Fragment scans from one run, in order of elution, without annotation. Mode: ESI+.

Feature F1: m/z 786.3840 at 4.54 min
very strong [> 50 %]	156.075	129.102
strong [15–50 %]	627.813	606.278	605.273	548.252	515.237	387.205	380.167	324.151	315.190	293.136	284.139	275.125	274.112	256.140	246.122	240.101	227.102	226.152	215.137	213.085	212.100	201.121	199.103	187.113	185.091	183.146	171.113	169.096	159.092	136.076	130.063	110.073	102.058	101.070

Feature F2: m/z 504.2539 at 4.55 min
very strong [> 50 %]	486.265	284.138	275.124	272.135	256.142	159.092	156.076	110.071
strong [15–50 %]	497.235	487.266	469.241	451.200	397.222	385.218	357.224	293.136	273.142	272.175	266.110	257.148	255.145	255.108	240.097	230.113	227.111	225.096	215.139	213.087	197.102	187.084	183.124	170.060	141.102	130.065	129.067	125.070

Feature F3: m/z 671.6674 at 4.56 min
very strong [> 50 %]	156.076
strong [15–50 %]	627.342	627.272	606.281	605.279	548.253	514.259	344.154	324.123	293.136	284.133	275.124	256.141	240.097	216.098	213.085	209.092	185.092	183.149	178.096	159.090	130.064	129.102	112.087	110.071	105.066
medium [4–15 %]	628.356	451.206	380.164	327.130	225.099	215.138	188.105	181.061	157.080	101.070

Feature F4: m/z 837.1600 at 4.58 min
very strong [> 50 %]	216.098	110.070
strong [15–50 %]	835.376	741.363	610.254	605.274	494.275	395.162	345.156	344.153	324.117	295.140	284.127	275.128	257.131	254.149	225.102	217.096	213.087	203.090	201.122	200.137	199.070	189.079	186.089	185.091	183.147	181.061	178.097	169.098	156.075	130.105	129.101	105.067	104.056	101.070

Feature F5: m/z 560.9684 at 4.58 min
very strong [> 50 %]	237.133	188.070	129.102
strong [15–50 %]	350.217	251.151	226.155	223.153	220.105	219.133	209.137	205.095	187.087	185.091	166.061	159.089	146.060	120.081	110.071
medium [4–15 %]	451.265	352.201	344.149	316.188	268.126	240.132	238.136	227.102	224.168	213.159	213.086	185.168	183.113	180.114	173.127	171.109	167.084	160.092

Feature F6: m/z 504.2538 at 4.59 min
very strong [> 50 %]	486.261	256.142	240.095	226.157	208.069	156.077	125.070	110.071
strong [15–50 %]	385.215	366.175	357.224	296.127	285.132	284.141	275.126	272.133	241.086	229.119	229.091	226.108	225.099	215.136	213.086	201.122	196.070	183.123	159.092	152.059	147.078	138.066	130.084	129.101	129.066	120.081	115.081	102.054

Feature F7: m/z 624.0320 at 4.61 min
very strong [> 50 %]	622.029
medium [4–15 %]	540.006	477.987

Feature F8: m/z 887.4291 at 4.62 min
very strong [> 50 %]	147.075
strong [15–50 %]	687.333	497.284	467.195	462.271	430.167	324.156	307.139	293.105	292.097	260.164	259.086	258.107	244.093	241.079	217.094	216.133	216.100	215.136	213.083	201.121	199.106	199.069	198.089	187.102	187.074	185.089	173.127	171.112	171.076	169.099	159.088	136.077	130.052	129.101	120.079

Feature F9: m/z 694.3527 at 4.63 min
very strong [> 50 %]	490.264	430.241	359.171	226.153	155.082	129.101
strong [15–50 %]	694.357	543.265	529.276	491.267	459.242	458.240	456.254	431.242	345.165	325.188	311.168	283.174	265.169	259.143	254.149	237.123	229.128	226.120	217.082	216.095	212.102	211.149	201.121	185.092	172.111	169.134	167.084	157.096	136.077	110.071

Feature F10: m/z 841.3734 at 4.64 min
very strong [> 50 %]	452.189	424.194	129.101
strong [15–50 %]	630.264	570.299	565.277	555.235	538.279	537.282	515.751	453.200	425.199	327.159	300.146	284.136	243.131	227.101	217.083	215.139	212.102	202.082	198.129	197.124	187.069	185.093	183.147	169.132	169.096	167.081	156.075	138.057	136.076	130.050	120.079	110.071	102.054

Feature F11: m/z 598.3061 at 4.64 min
very strong [> 50 %]	129.102
strong [15–50 %]	566.257	540.272	532.259	522.209	511.278	413.197	380.194	375.211	372.239	344.142	334.177	304.163	302.144	284.123	258.140	244.169	240.132	229.118	227.118	226.153	215.134	215.098	213.085	201.123	187.106	186.130	185.092	167.093	166.090	159.090	155.081	127.086	120.081	110.073	104.052

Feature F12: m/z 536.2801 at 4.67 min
very strong [> 50 %]	251.120
strong [15–50 %]	446.259	279.115	252.124	248.159	206.099	120.081	104.053
medium [4–15 %]	447.263	428.248	359.189	349.207	330.179	300.157	283.147	282.143	280.122	261.157	249.162	233.162	230.148	217.129	207.107	203.116	201.122	199.107	185.092	181.098	173.129	171.112	158.096	147.112	132.081	130.086	130.065	129.102

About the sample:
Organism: Homo sapiens
MS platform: maXis
Method: aqueous extract, maXis
Material: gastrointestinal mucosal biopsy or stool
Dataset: Human dataset
Tags: Human, Gastrointestinal tract
